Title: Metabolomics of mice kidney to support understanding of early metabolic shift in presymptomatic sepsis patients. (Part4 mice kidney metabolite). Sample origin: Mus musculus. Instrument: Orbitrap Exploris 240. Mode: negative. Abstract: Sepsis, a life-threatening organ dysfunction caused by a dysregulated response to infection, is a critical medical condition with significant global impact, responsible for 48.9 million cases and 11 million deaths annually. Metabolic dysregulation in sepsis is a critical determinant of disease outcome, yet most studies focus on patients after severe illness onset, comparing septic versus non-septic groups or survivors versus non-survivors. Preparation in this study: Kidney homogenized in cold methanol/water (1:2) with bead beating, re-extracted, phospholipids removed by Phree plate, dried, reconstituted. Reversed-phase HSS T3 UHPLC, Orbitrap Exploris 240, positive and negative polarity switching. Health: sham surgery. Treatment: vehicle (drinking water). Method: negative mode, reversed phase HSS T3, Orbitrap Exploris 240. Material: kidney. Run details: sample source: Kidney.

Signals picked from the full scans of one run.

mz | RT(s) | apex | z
604.385 | 459 | 3.9e5 | 1
631.404 | 459 | 3.6e5 | -
627.391 | 459 | 2.2e5 | -
227.129 | 460 | 2.4e5 | -
299.198 | 461 | 4.5e5 | 1
431.229 | 461 | 2.6e5 | 1
413.192 | 461 | 7.4e4 | -
215.129 | 461 | 4.4e5 | 1
329.085 | 461 | 1.5e5 | -
415.234 | 463 | 7.6e4 | -
199.134 | 463 | 2.4e5 | -
387.099 | 463 | 1.5e5 | -
173.118 | 463 | 1.3e5 | -
342.101 | 463 | 8.3e4 | -
371.104 | 463 | 8.2e4 | -
413.975 | 464 | 4.3e5 | 1
281.027 | 464 | 1.5e5 | -
298.047 | 464 | 1.4e5 | -
315.058 | 464 | 1.1e5 | -
299.044 | 464 | 8.7e4 | -
223.028 | 464 | 6.5e4 | -
421.227 | 465 | 9.0e4 | -
426.968 | 465 | 1.3e5 | -
416.207 | 465 | 6.5e4 | -
253.144 | 467 | 1.6e5 | -
125.873 | 468 | 5.0e5 | -
193.087 | 468 | 1.4e5 | -
396.960 | 469 | 2.7e5 | 1
451.969 | 469 | 1.1e5 | -
363.924 | 469 | 1.0e5 | -
381.987 | 470 | 2.1e5 | -
384.935 | 470 | 6.6e4 | -
133.906 | 471 | 8.0e4 | -
316.875 | 471 | 7.3e4 | -
676.797 | 471 | 7.1e4 | -
248.960 | 471 | 3.0e5 | -
229.145 | 471 | 1.4e5 | -
384.861 | 471 | 7.7e4 | -
462.878 | 472 | 9.9e4 | -
540.821 | 474 | 1.8e5 | -
315.181 | 474 | 1.3e5 | -
488.238 | 475 | 3.9e5 | 1
420.250 | 475 | 1.4e5 | -
428.070 | 478 | 2.1e5 | -
438.099 | 478 | 1.8e5 | -
407.169 | 478 | 1.3e5 | -
418.041 | 478 | 1.2e5 | -
197.963 | 478 | 1.1e5 | -
239.067 | 478 | 1.1e5 | -
608.809 | 478 | 1.0e5 | -
223.134 | 478 | 8.3e4 | -
328.904 | 479 | 8.3e4 | -
180.067 | 479 | 7.8e4 | -
159.916 | 479 | 1.1e5 | -
435.206 | 480 | 9.6e4 | -
397.138 | 481 | 6.7e4 | -
239.129 | 481 | 3.2e5 | -
331.249 | 481 | 2.7e5 | -
195.139 | 481 | 1.1e5 | -
473.996 | 482 | 7.1e4 | -
258.916 | 483 | 3.4e5 | -
328.828 | 483 | 1.0e5 | -
194.082 | 483 | 9.0e4 | -
243.160 | 483 | 1.7e5 | -
429.988 | 483 | 1.5e5 | -
326.903 | 485 | 3.6e5 | -
660.168 | 485 | 2.4e5 | 1
601.324 | 486 | 1.2e5 | -
390.044 | 486 | 2.6e5 | 1
380.015 | 486 | 2.2e5 | -
334.010 | 486 | 1.3e5 | -
344.038 | 486 | 1.2e5 | -
382.012 | 486 | 8.5e4 | -
362.049 | 486 | 7.9e4 | -
533.774 | 486 | 7.5e4 | -
227.165 | 487 | 1.2e5 | -
304.908 | 487 | 8.8e4 | -
457.311 | 488 | 1.1e5 | -
346.054 | 488 | 7.7e4 | -
472.834 | 488 | 4.0e5 | 1
411.306 | 488 | 1.7e5 | 1
404.846 | 488 | 1.3e5 | -
618.763 | 489 | 1.6e5 | -
160.842 | 490 | 1.6e5 | -
182.897 | 490 | 1.5e5 | -
521.774 | 490 | 1.4e5 | -
213.873 | 490 | 9.8e4 | -
276.874 | 490 | 8.7e4 | -
271.929 | 490 | 8.6e4 | -
237.930 | 490 | 8.4e4 | -
190.934 | 490 | 7.5e4 | -
375.843 | 490 | 7.3e4 | -
316.948 | 491 | 1.1e5 | -
200.859 | 492 | 1.5e5 | -
102.932 | 492 | 7.4e4 | -
601.762 | 492 | 6.3e4 | -
482.790 | 493 | 9.9e4 | -
102.949 | 494 | 3.2e5 | -
194.082 | 494 | 3.0e5 | -
129.976 | 494 | 1.0e5 | -
